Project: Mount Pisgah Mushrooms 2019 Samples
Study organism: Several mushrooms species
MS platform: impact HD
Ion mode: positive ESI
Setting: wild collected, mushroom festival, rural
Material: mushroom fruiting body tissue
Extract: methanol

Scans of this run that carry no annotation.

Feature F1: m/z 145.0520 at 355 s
m/z 128.0232, 100.0; 145.0516, 32.6; 129.0222, 9.8; 130.0174, 5.1; 101.0090, 4.3; 84.9345, 3.4; 106.0189, 3.2; 91.0249, 2.7

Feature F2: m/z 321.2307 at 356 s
m/z 123.0541, 100.0; 265.1639, 78.8; 321.2304, 56.2; 179.1223, 30.4; 135.0551, 16.8; 109.0375, 14.0; 121.0752, 9.2; 303.2180, 9.2; 266.1679, 8.9; 137.0706, 7.6; 95.0571, 7.4; 279.1830, 7.4; 124.0572, 7.3; 109.0735, 7.0

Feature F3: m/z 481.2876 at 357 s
m/z 481.2864, 100.0; 355.2145, 35.0; 356.2235, 17.4; 479.2158, 8.6; 333.2282, 7.6; 479.3535, 7.5; 461.1934, 6.9; 124.9093, 6.6; 167.0487, 5.7; 462.2018, 5.1; 137.0700, 4.7; 377.1942, 4.6; 233.1317, 4.2; 295.1461, 4.2

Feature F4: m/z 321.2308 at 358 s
m/z 179.1224, 100.0; 321.2308, 35.6; 123.0532, 28.4; 95.0561, 20.4; 109.0367, 14.2; 180.1236, 11.0; 303.2152, 6.5; 135.0545, 6.4; 205.1403, 5.9; 177.1415, 5.7; 121.0736, 5.5; 137.0748, 5.5; 81.0397, 4.9; 265.1658, 4.5

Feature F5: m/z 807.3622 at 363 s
m/z 247.0783, 100.0; 359.1367, 86.1; 807.3611, 45.3; 471.1930, 45.1; 135.0165, 35.9; 583.2505, 25.7; 360.1400, 19.9; 695.3044, 11.6; 248.0806, 10.9; 584.2567, 10.7; 472.1980, 9.1; 696.2972, 4.3; 136.0207, 4.1; 361.1466, 4.0

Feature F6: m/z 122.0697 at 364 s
m/z 105.0417, 100.0; 77.0069, 58.5; 103.0251, 45.7; 95.0192, 29.7; 105.0165, 22.8; 79.0216, 21.3; 106.0443, 12.8; 80.0179, 9.6; 78.0095, 5.0

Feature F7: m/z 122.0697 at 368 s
m/z 105.0419, 100.0; 103.0256, 49.6; 77.0064, 29.9; 79.0237, 26.7; 95.0202, 17.4; 105.0159, 16.1; 106.0443, 10.7; 97.0834, 5.0; 80.0187, 4.4

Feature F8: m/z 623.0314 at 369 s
m/z 623.0311, 100.0; 540.0043, 89.9; 558.0154, 28.6; 477.9857, 28.3; 393.9623, 21.8; 475.9869, 20.2; 455.9814, 16.6; 415.9653, 12.6; 413.9698, 9.8; 541.0082, 9.5; 331.9439, 9.5; 351.9485, 9.0; 289.9302, 7.1; 457.9759, 6.0

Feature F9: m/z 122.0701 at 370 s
m/z 105.0416, 100.0; 103.0249, 60.5; 77.0061, 45.3; 105.0166, 38.0; 79.0219, 34.7; 95.0204, 22.4; 78.0006, 19.9; 106.0425, 14.3; 80.0184, 8.5; 104.0282, 6.7; 105.0641, 4.9; 106.0189, 4.8

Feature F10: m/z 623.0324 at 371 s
m/z 623.0334, 100.0; 540.0038, 73.9; 477.9864, 27.6; 558.0138, 26.3; 455.9818, 16.6; 475.9910, 16.1; 393.9609, 12.9; 541.0068, 9.3; 415.9644, 8.9; 413.9707, 8.7; 331.9418, 7.9; 289.9326, 6.1; 351.9492, 4.6; 457.9779, 4.0

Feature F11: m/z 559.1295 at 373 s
m/z 559.1303, 100.0; 301.1955, 4.4; 357.0562, 3.3; 225.0442, 3.0; 223.0462, 2.9; 301.0418, 2.9; 356.0594, 2.8; 225.0247, 2.6; 300.0526, 2.4; 176.0459, 2.0; 226.0511, 1.9; 286.9953, 1.9; 109.0751, 1.6; 227.0279, 1.6

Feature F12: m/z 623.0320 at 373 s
m/z 623.0320, 100.0; 540.0049, 77.7; 477.9842, 34.5; 558.0154, 25.4; 393.9649, 13.9; 455.9827, 13.3; 475.9898, 12.4; 413.9714, 10.3; 88.0822, 9.5; 541.0063, 8.8; 415.9632, 8.5; 351.9506, 6.6; 289.9327, 6.3; 331.9450, 6.3

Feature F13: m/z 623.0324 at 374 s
m/z 540.0034, 100.0; 623.0317, 86.4; 477.9844, 30.3; 558.0125, 27.8; 475.9870, 16.9; 455.9810, 16.4; 393.9630, 16.0; 415.9662, 13.9; 413.9712, 11.1; 541.0043, 8.2; 331.9430, 8.1; 351.9469, 8.1; 457.9744, 7.0; 289.9303, 6.2

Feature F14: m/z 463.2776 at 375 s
m/z 463.2764, 100.0; 355.2140, 31.6; 356.2184, 9.9; 373.2227, 1.4; 357.2209, 1.0; 131.0220, 0.9; 374.2395, 0.8; 461.3544, 0.8

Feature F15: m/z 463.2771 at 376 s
m/z 463.2764, 100.0; 355.2155, 33.7; 356.2175, 10.1; 131.0222, 2.7; 373.2263, 2.2; 161.1088, 0.9; 182.0370, 0.9

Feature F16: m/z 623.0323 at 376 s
m/z 623.0317, 100.0; 540.0045, 81.2; 477.9845, 31.8; 558.0160, 24.8; 393.9624, 15.4; 475.9902, 12.1; 413.9728, 10.7; 415.9649, 9.8; 331.9434, 9.8; 455.9820, 9.5; 541.0051, 9.4; 457.9782, 6.6; 351.9510, 6.2; 289.9327, 6.1

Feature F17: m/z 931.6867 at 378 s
m/z 477.3295, 100.0; 495.3405, 50.7; 478.3319, 34.9; 496.3421, 14.2; 479.3336, 5.5; 437.3299, 2.2

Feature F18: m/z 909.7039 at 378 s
m/z 437.3362, 100.0; 313.2404, 46.0; 438.3406, 34.4; 455.3466, 26.9; 125.0693, 19.1; 453.3712, 19.1; 201.1447, 17.3; 314.2425, 17.1; 203.1605, 16.2; 189.1451, 14.6; 409.3392, 12.8; 419.3225, 11.5; 177.1423, 10.9; 295.2283, 10.7

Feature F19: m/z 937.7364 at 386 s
m/z 451.3512, 100.0; 469.3622, 60.8; 313.2402, 46.0; 452.3526, 35.5; 125.0698, 29.5; 470.3652, 20.2; 423.3551, 17.7; 203.1597, 13.2; 201.1445, 13.0; 295.2294, 11.7; 433.3375, 11.6; 355.2521, 11.4; 245.1721, 9.1; 314.2452, 8.1

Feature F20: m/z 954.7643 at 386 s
m/z 491.3448, 100.0; 509.3549, 41.5; 492.3481, 19.3; 451.3512, 18.0; 469.3604, 13.5; 125.0704, 9.3; 452.3532, 8.5; 510.3583, 7.5; 313.2416, 7.3; 423.3593, 4.1; 314.2481, 3.8; 434.3460, 3.1; 217.1741, 3.1; 470.3736, 2.5

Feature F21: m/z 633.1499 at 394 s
m/z 633.1504, 100.0; 357.0581, 2.7; 355.0577, 2.2; 356.0580, 1.5; 223.0508, 1.3; 299.0503, 1.2; 154.0627, 1.2; 167.0315, 1.2; 631.4198, 1.1; 123.0166, 1.1; 216.9024, 1.1; 224.0511, 1.0; 613.5153, 1.0; 225.0401, 0.9

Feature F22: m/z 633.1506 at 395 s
m/z 633.1510, 100.0; 358.0628, 4.7; 631.4633, 3.7; 355.0577, 3.4; 89.0273, 2.6; 247.1895, 2.5; 346.7896, 2.5; 357.0639, 2.5

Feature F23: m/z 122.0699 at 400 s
m/z 105.0415, 100.0; 103.0248, 75.1; 77.0071, 67.4; 79.0237, 49.1; 105.0155, 39.7; 106.0461, 23.1; 95.0175, 19.1; 104.0292, 15.6; 78.0003, 5.1; 80.0216, 4.9

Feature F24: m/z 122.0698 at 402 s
m/z 105.0419, 100.0; 103.0260, 83.2; 77.0074, 56.1; 105.0167, 52.7; 79.0230, 43.6; 95.0190, 17.3; 80.0182, 15.2; 96.0226, 9.2; 78.0049, 5.2

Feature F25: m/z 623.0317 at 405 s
m/z 540.0027, 100.0; 623.0320, 95.8; 558.0120, 34.7; 477.9836, 29.5; 475.9882, 23.6; 393.9623, 18.6; 455.9832, 16.7; 331.9440, 10.7; 413.9691, 10.3; 415.9664, 9.6; 457.9852, 8.2; 541.0036, 8.1; 559.0139, 6.3; 351.9495, 6.2

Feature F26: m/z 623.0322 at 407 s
m/z 623.0323, 100.0; 540.0049, 82.8; 477.9863, 30.5; 558.0173, 23.8; 393.9605, 18.6; 475.9886, 14.7; 455.9810, 13.7; 415.9666, 13.4; 413.9741, 11.8; 289.9319, 8.9; 541.0068, 8.8; 331.9441, 6.8; 351.9482, 6.7; 329.9472, 4.8

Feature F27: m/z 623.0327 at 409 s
m/z 623.0334, 100.0; 540.0033, 72.0; 477.9855, 25.5; 558.0150, 24.4; 455.9830, 18.8; 475.9892, 14.0; 413.9697, 10.7; 393.9607, 10.4; 415.9664, 9.4; 541.0058, 7.9; 331.9454, 7.1; 287.9333, 4.1; 457.9856, 4.1; 351.9485, 3.7

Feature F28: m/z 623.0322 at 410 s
m/z 623.0315, 100.0; 540.0027, 97.9; 477.9836, 44.6; 558.0148, 30.2; 475.9881, 21.2; 393.9608, 21.1; 455.9809, 20.2; 541.0071, 14.7; 415.9684, 13.7; 413.9691, 13.0; 331.9428, 10.8; 351.9508, 8.5; 289.9282, 7.0; 457.9784, 6.9

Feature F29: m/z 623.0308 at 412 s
m/z 623.0314, 100.0; 540.0029, 91.7; 477.9837, 40.2; 558.0129, 33.9; 393.9635, 22.8; 475.9878, 20.5; 455.9824, 16.1; 541.0065, 13.2; 331.9433, 11.7; 415.9668, 10.0; 413.9695, 8.8; 457.9803, 8.1; 351.9484, 8.1; 395.9592, 5.5

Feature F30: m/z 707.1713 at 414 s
m/z 707.1694, 100.0; 622.0293, 9.4; 357.0571, 4.1; 705.5068, 2.9; 184.8687, 2.8; 284.7985, 2.5; 95.0190, 2.1; 290.9435, 1.7; 223.0468, 1.6; 225.0372, 1.6; 437.1863, 1.5

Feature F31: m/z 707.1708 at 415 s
m/z 707.1693, 100.0; 622.0342, 3.0; 705.5001, 2.7; 357.0559, 2.6; 355.0614, 1.9; 356.0676, 1.5; 361.0127, 1.3; 176.0442, 1.3; 86.0625, 1.3; 623.0281, 1.2; 223.0496, 1.2; 184.9576, 1.1; 299.0476, 1.1; 286.9930, 1.1

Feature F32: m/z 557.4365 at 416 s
m/z 557.4338, 100.0; 105.0407, 4.9; 184.8671, 4.8; 176.0447, 3.8; 284.8029, 3.1

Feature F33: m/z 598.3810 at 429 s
m/z 105.0413, 100.0; 122.0695, 88.1; 595.3748, 20.4; 106.0448, 16.0; 124.0122, 12.9; 123.0743, 9.0; 596.3839, 5.3; 124.0619, 5.1; 176.0446, 2.9; 195.0776, 2.8; 293.1247, 2.8; 109.0715, 2.6; 205.0485, 2.6; 215.0631, 2.5

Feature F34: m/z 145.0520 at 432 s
m/z 128.0233, 100.0; 145.0515, 24.3; 129.0218, 13.5; 105.0155, 3.4; 101.0116, 3.3; 77.0068, 2.6; 62.8978, 2.1; 91.0247, 2.1

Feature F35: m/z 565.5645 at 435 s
m/z 310.2997, 100.0; 282.2655, 94.9; 299.2954, 26.9; 311.3019, 24.8; 327.3249, 23.4; 309.3132, 18.3; 281.2794, 14.4; 565.5660, 13.9; 328.3302, 12.1; 300.2937, 10.7; 283.2676, 9.3; 563.3600, 8.3; 105.0412, 5.3; 184.9613, 4.6

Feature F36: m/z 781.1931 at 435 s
m/z 781.1904, 100.0; 207.9791, 8.0; 184.0538, 5.5; 357.0566, 4.0; 373.0878, 3.0; 359.0209, 2.8; 779.5274, 2.8; 721.4796, 2.7; 176.0065, 2.6; 779.3478, 2.4; 597.4885, 2.2; 146.9559, 2.1; 777.5579, 2.0; 343.0088, 1.9

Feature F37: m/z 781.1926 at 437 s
m/z 781.1917, 100.0; 355.0622, 3.4; 356.0624, 3.2; 207.9833, 2.3; 357.0558, 2.3; 184.0542, 2.0; 299.0524, 1.9; 431.0840, 1.8; 301.0521, 1.7; 223.0470, 1.6; 778.5841, 1.5; 358.0516, 1.4; 300.0443, 1.3; 133.9954, 1.3

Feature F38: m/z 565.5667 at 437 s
m/z 310.2981, 100.0; 282.2652, 88.0; 327.3268, 31.2; 309.3131, 23.9; 283.2688, 22.8; 299.2920, 21.5; 311.3011, 19.7; 281.2813, 18.3; 328.3272, 9.9; 565.5646, 7.8; 312.3061, 5.2; 300.2970, 3.6; 563.3817, 3.2; 105.0425, 3.0

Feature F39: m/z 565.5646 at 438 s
m/z 282.2654, 100.0; 310.2989, 91.4; 311.3004, 23.7; 309.3141, 20.8; 299.2919, 20.4; 327.3258, 18.8; 281.2796, 18.4; 283.2696, 17.6; 300.2964, 9.6; 565.5667, 9.1; 328.3301, 5.2; 312.3137, 2.5; 563.3861, 2.3; 284.2762, 2.3

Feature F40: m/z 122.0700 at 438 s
m/z 105.0415, 100.0; 103.0256, 65.2; 77.0070, 49.4; 105.0166, 46.2; 79.0238, 30.4; 80.0196, 13.4; 95.0197, 12.4; 106.0436, 8.3; 78.0042, 5.6

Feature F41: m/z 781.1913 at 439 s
m/z 781.1912, 100.0; 184.0524, 24.8; 122.0701, 18.1; 777.5576, 13.1; 587.5388, 10.0; 105.0435, 9.9; 223.0453, 9.5; 176.0429, 9.0; 778.5787, 8.0; 207.9788, 7.6; 779.4308, 7.0; 508.9500, 5.7; 215.1631, 5.4; 431.0757, 5.3

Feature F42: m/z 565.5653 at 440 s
m/z 282.2657, 100.0; 310.2977, 87.7; 311.3025, 27.1; 299.2913, 18.9; 281.2813, 18.9; 309.3148, 18.8; 327.3260, 17.8; 283.2694, 14.9; 565.5673, 7.4; 300.2987, 5.0; 312.3083, 4.8; 328.3285, 4.6; 284.2679, 2.0

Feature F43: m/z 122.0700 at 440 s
m/z 105.0412, 100.0; 103.0253, 81.1; 77.0069, 54.5; 79.0234, 52.3; 95.0199, 41.4; 105.0154, 25.3; 106.0462, 14.9; 104.0304, 8.7; 80.0255, 4.7

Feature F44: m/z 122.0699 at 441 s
m/z 105.0415, 100.0; 103.0263, 85.3; 77.0065, 64.5; 79.0222, 58.4; 105.0163, 44.4; 95.0181, 28.1; 104.0300, 11.3; 106.0452, 10.2; 96.0180, 9.8; 80.0203, 9.6; 78.0096, 8.7

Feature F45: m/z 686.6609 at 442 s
m/z 282.2653, 100.0; 565.5648, 74.4; 327.3224, 62.2; 299.2937, 58.5; 310.3010, 52.5; 566.5674, 41.4; 105.0414, 32.3; 309.3163, 29.3; 683.4383, 29.2; 283.2685, 27.6; 281.2805, 25.9; 311.3004, 24.0; 328.3293, 19.8; 684.4415, 19.5

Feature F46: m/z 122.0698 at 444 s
m/z 105.0415, 100.0; 103.0261, 71.4; 77.0068, 41.1; 95.0191, 32.0; 105.0174, 28.1; 79.0229, 25.1; 106.0454, 16.1; 78.0088, 11.6; 80.0230, 9.5; 104.0315, 5.0; 105.9984, 3.9; 111.0291, 3.7

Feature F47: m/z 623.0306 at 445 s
m/z 623.0321, 100.0; 540.0043, 87.2; 393.9637, 23.9; 558.0157, 23.9; 477.9849, 22.8; 415.9677, 16.1; 455.9854, 15.3; 475.9906, 15.0; 413.9644, 15.0; 541.0021, 9.5; 351.9518, 9.3; 282.2635, 9.0; 310.2970, 7.7; 331.9464, 7.4

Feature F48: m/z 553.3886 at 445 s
m/z 313.1672, 100.0; 551.3514, 56.9; 550.6251, 46.8; 553.3883, 40.0; 551.6308, 34.4; 314.1664, 14.8; 263.1825, 8.8; 122.0731, 8.6; 184.9599, 6.6; 176.0437, 6.1; 192.9905, 5.1; 284.7987, 4.2; 315.1713, 4.2

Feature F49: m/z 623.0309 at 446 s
m/z 623.0314, 100.0; 540.0019, 84.1; 477.9844, 31.6; 558.0138, 26.9; 393.9631, 21.9; 475.9868, 21.5; 455.9780, 21.1; 413.9688, 17.2; 415.9674, 13.3; 331.9409, 9.3; 289.9299, 7.7; 541.0024, 6.5; 351.9559, 5.5; 310.2984, 5.2

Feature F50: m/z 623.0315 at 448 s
m/z 623.0319, 100.0; 540.0044, 86.2; 477.9843, 47.7; 558.0160, 36.8; 475.9865, 21.1; 455.9765, 18.3; 393.9630, 17.9; 331.9441, 17.5; 351.9467, 13.4; 541.0085, 13.2; 415.9676, 12.6; 413.9715, 11.8; 282.2630, 9.6; 457.9772, 8.2

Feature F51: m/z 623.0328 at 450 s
m/z 623.0319, 100.0; 540.0041, 81.5; 558.0143, 26.5; 477.9861, 26.2; 393.9619, 20.5; 455.9823, 18.4; 475.9874, 16.3; 331.9414, 14.9; 413.9657, 11.1; 541.0025, 8.3; 125.9656, 7.9; 145.0519, 7.4; 287.9397, 6.0; 269.9187, 5.6

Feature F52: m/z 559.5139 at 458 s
m/z 559.5128, 100.0; 557.4843, 16.1; 557.4331, 6.8; 162.0256, 6.5; 145.0519, 4.8; 122.0710, 4.5; 501.4637, 4.1; 184.9608, 4.0; 88.0810, 3.4; 175.0334, 3.2; 223.0748, 3.1

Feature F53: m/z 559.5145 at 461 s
m/z 559.5146, 100.0; 557.4376, 8.4; 122.0698, 8.1; 181.0596, 4.4; 137.0316, 4.3; 162.0276, 3.6; 105.0422, 3.6; 165.0683, 3.5; 307.9225, 3.4; 557.4964, 3.3; 88.0828, 3.3; 145.0519, 3.2; 557.3846, 2.8

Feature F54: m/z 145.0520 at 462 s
m/z 128.0233, 100.0; 145.0517, 26.5; 129.0217, 20.7; 130.0168, 4.5; 101.0093, 4.2; 62.8962, 4.0; 77.0061, 3.6

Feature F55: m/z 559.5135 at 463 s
m/z 559.5158, 100.0; 557.4277, 12.5; 557.5026, 7.3; 145.0522, 6.2; 176.0431, 5.4; 162.0263, 4.4; 105.0421, 3.8; 192.9889, 3.8; 184.9585, 3.4; 88.0837, 3.2; 133.9929, 3.2; 205.0360, 3.1

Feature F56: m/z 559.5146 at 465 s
m/z 559.5140, 100.0; 105.0429, 9.5; 557.4298, 9.5; 184.9546, 9.4; 176.0441, 5.5; 499.3795, 4.8; 162.0257, 4.3; 235.0347, 4.3; 156.9234, 4.2; 122.0688, 3.4

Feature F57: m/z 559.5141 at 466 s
m/z 559.5125, 100.0; 557.4443, 8.5; 105.0419, 4.4; 145.0494, 4.2; 176.0432, 3.5; 184.9590, 3.2; 209.0592, 3.2; 162.0288, 2.7; 355.1738, 2.7; 122.0691, 2.6; 140.0455, 2.6; 385.2066, 2.6

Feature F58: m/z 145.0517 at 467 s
m/z 128.0232, 100.0; 145.0516, 23.2; 129.0213, 21.4; 62.8965, 3.4; 130.0160, 3.3; 101.0114, 3.2; 121.9395, 2.5; 74.9887, 2.5; 105.0198, 2.4; 77.0073, 2.2; 143.0493, 2.1

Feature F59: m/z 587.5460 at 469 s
m/z 587.5476, 100.0; 184.9570, 2.4; 184.8691, 2.1; 179.0487, 2.0; 82.9131, 1.9; 122.0738, 1.8; 295.1384, 1.8

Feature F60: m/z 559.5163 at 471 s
m/z 559.5148, 100.0; 557.4500, 7.5; 123.0179, 4.8; 184.9593, 4.0; 133.9967, 3.6; 145.0495, 3.5; 162.0301, 3.2; 161.9899, 2.8; 176.0416, 2.7; 80.9161, 2.7; 158.9408, 2.7; 165.0298, 2.6; 133.0587, 2.5; 181.0694, 2.5

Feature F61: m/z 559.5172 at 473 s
m/z 559.5161, 100.0; 176.0444, 9.5; 184.9608, 6.9; 162.0290, 6.2; 557.4399, 5.3; 175.0127, 4.3; 557.3875, 3.9; 82.9170, 3.4; 334.9675, 2.8; 80.9167, 2.7; 121.0781, 2.6; 187.0130, 2.6; 337.1517, 2.6

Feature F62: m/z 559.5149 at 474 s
m/z 559.5151, 100.0; 176.0457, 5.8; 184.9575, 5.3; 557.4336, 4.8; 211.0779, 3.1; 557.3699, 2.7; 319.1730, 2.7; 253.1288, 2.6; 175.0122, 2.4; 88.0820, 2.4

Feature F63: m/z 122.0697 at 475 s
m/z 105.0417, 100.0; 77.0065, 77.1; 79.0227, 71.5; 103.0254, 69.9; 105.0160, 43.3; 95.0197, 29.7; 106.0462, 15.6; 104.0343, 10.3; 80.0186, 7.3; 83.0307, 5.2

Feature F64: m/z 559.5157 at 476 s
m/z 559.5132, 100.0; 184.9590, 11.0; 557.4378, 10.0; 133.9925, 5.0; 557.3770, 4.6; 176.0413, 4.0; 269.1219, 3.0; 319.1128, 2.9; 237.0937, 2.8; 308.9760, 2.7; 346.9596, 2.7

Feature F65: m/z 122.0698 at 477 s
m/z 105.0420, 100.0; 103.0252, 66.4; 77.0064, 51.3; 105.0158, 42.7; 95.0195, 33.3; 79.0230, 29.2; 106.0445, 5.8; 96.0205, 5.0; 78.0012, 4.6; 82.0220, 4.1

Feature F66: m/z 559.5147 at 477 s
m/z 559.5165, 100.0; 557.4294, 12.8; 176.0448, 8.5; 557.4891, 5.0; 122.0685, 3.8; 105.0409, 3.5; 80.9166, 3.3; 557.2985, 3.1; 145.0494, 3.0; 176.0078, 2.8; 184.8650, 2.8; 133.9898, 2.7; 184.9586, 2.5

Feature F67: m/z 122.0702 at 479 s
m/z 105.0412, 100.0; 103.0258, 70.6; 77.0068, 56.5; 79.0230, 45.3; 105.0163, 34.2; 95.0202, 24.7; 106.0443, 22.8; 104.0316, 11.5; 80.0284, 8.7; 96.0169, 5.0

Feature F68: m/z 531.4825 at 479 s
m/z 531.4844, 100.0; 184.9598, 9.1; 176.0436, 6.8; 162.0292, 6.6; 365.0943, 5.8; 529.3712, 5.5; 105.0416, 5.3; 122.0708, 3.9; 132.9619, 2.7; 184.8702, 2.7; 307.1353, 2.5; 363.7873, 2.5

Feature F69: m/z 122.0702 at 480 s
m/z 105.0411, 100.0; 103.0254, 74.1; 77.0066, 63.8; 79.0236, 44.5; 105.0158, 30.5; 95.0192, 26.4; 106.0439, 8.8; 78.0084, 6.9; 59.8954, 5.1

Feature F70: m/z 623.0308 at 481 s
m/z 540.0052, 100.0; 623.0345, 96.8; 477.9819, 35.2; 558.0139, 22.1; 475.9861, 20.5; 393.9608, 17.8; 455.9832, 15.2; 413.9719, 14.6; 282.2655, 13.8; 457.9789, 12.4; 541.0082, 12.2; 299.2914, 10.6; 162.0311, 10.1; 184.9592, 8.6

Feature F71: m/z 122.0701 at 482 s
m/z 105.0407, 100.0; 103.0263, 70.2; 77.0066, 47.6; 79.0224, 44.5; 105.0166, 42.9; 106.0442, 17.7; 95.0198, 13.4; 106.0171, 7.6; 78.0066, 6.6

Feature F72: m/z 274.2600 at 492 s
m/z 274.2603, 100.0; 256.2465, 17.8; 106.0594, 13.7; 117.0463, 7.8; 205.0833, 7.5; 102.0614, 6.6; 88.0475, 5.8; 193.0806, 5.1

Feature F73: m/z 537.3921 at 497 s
m/z 537.3931, 100.0; 282.2645, 17.0; 184.9596, 10.6; 283.2722, 5.3; 176.0462, 5.1; 499.2683, 4.8; 162.0270, 4.7; 105.0422, 3.8; 242.9208, 2.8; 365.1639, 2.7; 311.2857, 2.4; 122.0693, 2.4; 381.8016, 2.1; 309.0922, 2.1

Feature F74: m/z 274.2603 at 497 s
m/z 274.2605, 100.0; 256.2496, 22.3; 184.9569, 10.7; 88.0451, 8.9; 107.0587, 6.2; 155.0624, 5.9; 146.0538, 5.3; 191.0716, 5.0

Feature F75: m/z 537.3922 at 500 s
m/z 537.3929, 100.0; 282.2654, 5.9; 176.0455, 4.0; 283.2609, 1.9; 184.9593, 1.8; 133.9926, 1.6; 535.3193, 1.6; 341.1951, 1.5; 122.0711, 1.5; 105.0420, 1.4; 177.0673, 1.2; 497.2716, 1.2; 277.1279, 1.1; 499.2783, 1.1

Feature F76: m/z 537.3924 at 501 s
m/z 537.3934, 100.0; 184.9597, 9.3; 176.0452, 7.8; 282.2638, 6.0; 346.9609, 5.2; 281.2849, 5.2; 535.3621, 4.9; 283.2687, 3.0; 299.2936, 2.9; 80.9179, 2.8; 218.0623, 2.7; 105.0431, 2.3; 256.2479, 2.3; 133.9930, 2.2

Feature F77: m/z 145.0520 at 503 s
m/z 128.0231, 100.0; 129.0188, 22.6; 145.0515, 22.6; 62.8966, 10.3; 121.9388, 6.9; 64.8945, 4.1; 119.0244, 3.6; 101.0108, 3.2; 123.9385, 3.0; 130.0190, 2.9; 131.9370, 2.8; 77.0055, 2.3; 95.0207, 2.2

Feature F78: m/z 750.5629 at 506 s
m/z 663.4581, 100.0; 551.3271, 75.0; 607.3897, 71.9; 88.0823, 41.1; 664.4623, 41.1; 608.3938, 38.6; 495.2631, 34.2; 552.3383, 22.0; 496.2647, 19.3; 750.5662, 18.4; 176.0441, 9.9; 665.4594, 9.1; 162.0291, 7.6; 685.4501, 7.5

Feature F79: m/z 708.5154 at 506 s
m/z 607.3893, 100.0; 551.3289, 71.7; 495.2650, 69.4; 663.4580, 62.2; 552.3280, 31.0; 608.3950, 29.6; 664.4636, 27.5; 496.2672, 16.5; 176.0440, 10.8; 439.1977, 9.2; 609.3972, 8.5; 184.9586, 7.2; 665.4609, 6.4; 123.0142, 5.9

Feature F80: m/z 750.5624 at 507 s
m/z 607.3904, 100.0; 551.3284, 93.8; 663.4498, 85.2; 88.0814, 73.8; 495.2617, 61.4; 608.3914, 51.3; 664.4578, 34.6; 552.3307, 32.3; 609.3976, 12.9; 750.5631, 11.7; 496.2631, 10.4; 665.4677, 9.3; 439.1964, 8.5; 553.3472, 7.5

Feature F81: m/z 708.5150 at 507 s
m/z 607.3932, 100.0; 495.2624, 80.3; 551.3262, 77.5; 663.4565, 73.8; 664.4586, 49.2; 608.3960, 36.0; 552.3332, 27.7; 496.2649, 25.4; 439.1951, 12.8; 609.3928, 8.9; 665.4662, 8.8; 176.0429, 7.1; 708.5106, 6.5; 162.0284, 6.1

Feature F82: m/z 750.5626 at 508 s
m/z 663.4530, 100.0; 607.3909, 98.4; 551.3276, 87.2; 495.2633, 72.6; 88.0819, 61.8; 664.4563, 48.6; 608.3929, 44.8; 552.3304, 37.7; 750.5668, 11.5; 496.2648, 11.0; 553.3335, 9.7; 609.3978, 8.4; 665.4630, 6.8; 439.1984, 6.0

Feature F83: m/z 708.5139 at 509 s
m/z 551.3267, 100.0; 607.3906, 91.8; 495.2617, 77.3; 663.4525, 75.4; 552.3312, 44.1; 608.3960, 41.5; 664.4559, 35.5; 496.2656, 22.7; 439.1988, 13.0; 665.4613, 12.9; 609.4023, 9.1; 553.3320, 8.7; 176.0436, 8.5; 497.2661, 6.6

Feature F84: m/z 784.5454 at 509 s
m/z 122.0700, 100.0; 105.0416, 86.7; 607.3898, 38.0; 663.4536, 37.5; 551.3268, 31.4; 495.2595, 23.7; 124.0606, 23.2; 664.4592, 23.2; 608.3969, 18.3; 552.3300, 18.1; 123.0679, 10.9; 496.2649, 10.0; 106.0443, 9.3; 665.4650, 6.5

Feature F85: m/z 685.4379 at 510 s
m/z 685.4381, 100.0; 683.4371, 2.3

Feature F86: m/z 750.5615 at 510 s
m/z 607.3912, 100.0; 663.4552, 84.7; 551.3264, 79.2; 495.2625, 56.2; 88.0817, 48.1; 608.3938, 44.6; 664.4567, 36.6; 496.2657, 23.0; 552.3304, 21.8; 750.5641, 13.3; 609.4030, 10.8; 439.1955, 6.5; 665.4612, 6.4; 553.3342, 5.1

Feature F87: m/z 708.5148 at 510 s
m/z 551.3263, 100.0; 607.3914, 99.6; 495.2627, 91.5; 663.4551, 85.9; 608.3950, 47.4; 552.3281, 42.7; 664.4591, 35.3; 496.2675, 25.0; 439.1956, 12.2; 665.4622, 11.6; 553.3334, 8.7; 609.3954, 7.9; 708.5056, 4.9; 440.1974, 4.2

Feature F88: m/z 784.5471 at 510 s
m/z 105.0417, 100.0; 122.0701, 93.9; 607.3889, 38.6; 663.4547, 35.5; 124.0613, 31.0; 551.3253, 29.2; 608.3937, 20.9; 495.2606, 20.1; 664.4592, 18.6; 552.3307, 12.4; 123.0721, 11.1; 496.2651, 7.8; 106.0475, 5.8; 609.3962, 4.9

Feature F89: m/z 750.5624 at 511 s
m/z 607.3912, 100.0; 551.3268, 87.1; 663.4561, 82.5; 495.2611, 76.8; 88.0818, 68.5; 664.4596, 49.1; 608.3957, 42.4; 552.3267, 30.9; 496.2658, 23.7; 439.1959, 9.8; 609.3976, 9.3; 665.4590, 8.6; 86.0651, 8.2; 553.3311, 7.6

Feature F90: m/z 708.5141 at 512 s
m/z 607.3896, 100.0; 551.3267, 99.5; 495.2631, 84.4; 663.4523, 58.1; 608.3931, 38.9; 552.3289, 37.5; 664.4626, 31.1; 496.2652, 27.3; 439.1996, 12.6; 609.3994, 11.8; 497.2634, 8.8; 553.3361, 7.9; 708.5150, 7.7; 665.4634, 6.7

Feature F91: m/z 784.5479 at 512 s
m/z 122.0697, 100.0; 105.0419, 90.4; 663.4547, 41.0; 495.2624, 38.0; 551.3296, 34.6; 607.3917, 33.6; 608.3896, 22.6; 124.0592, 21.5; 664.4585, 18.1; 552.3309, 13.9; 496.2682, 9.9; 106.0440, 8.8; 609.3989, 6.4; 79.0227, 6.0
